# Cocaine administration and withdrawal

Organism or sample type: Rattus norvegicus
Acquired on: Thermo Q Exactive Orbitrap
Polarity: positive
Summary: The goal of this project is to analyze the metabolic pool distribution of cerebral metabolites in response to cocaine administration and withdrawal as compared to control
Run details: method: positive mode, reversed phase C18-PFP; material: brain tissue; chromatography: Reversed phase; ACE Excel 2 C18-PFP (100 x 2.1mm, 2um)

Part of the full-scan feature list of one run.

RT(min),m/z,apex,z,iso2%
5.81,679.4,2.8e4,-,-
5.81,674.6,2.6e4,-,-
5.82,642.1,9.8e4,1,17
5.82,815.8,7.5e4,1,-
5.82,416.8,7.1e4,-,-
5.82,692.1,7.0e4,-,-
5.82,796.4,5.3e4,-,-
5.82,848.5,4.9e4,-,-
5.82,823.5,4.6e4,-,-
5.82,593.4,4.5e4,-,-
5.82,397.2,4.0e4,-,-
5.82,660.2,3.5e4,-,-
5.82,874.5,3.4e4,1,-
5.82,409.3,3.3e4,-,-
5.82,661.3,3.2e4,1,-
5.82,697.6,3.1e4,-,-
5.82,583.3,2.8e4,-,-
5.82,282.2,2.8e4,-,-
5.82,792.8,2.6e4,-,-
5.83,610.3,8.4e4,-,-
5.83,401.3,5.0e4,-,-
5.83,923.5,4.1e4,-,-
5.83,897.4,2.9e4,-,-
5.83,289.0,2.8e4,-,-
5.83,859.6,2.7e4,-,-
5.84,372.9,7.4e4,-,-
5.84,618.5,5.6e4,-,-
5.84,694.5,4.4e4,1,-
5.84,877.7,3.8e4,-,-
5.84,605.5,3.5e4,-,-
5.84,604.4,3.4e4,-,-
5.84,637.5,2.8e4,-,-
5.84,801.8,2.8e4,-,-
5.84,536.5,2.7e4,-,-
5.84,619.5,6.8e4,-,-
5.84,623.3,6.3e4,1,-
5.84,903.7,5.8e4,1,-
5.84,86.6,5.6e4,-,-
5.84,603.4,5.2e4,-,-
5.84,691.6,4.3e4,-,-
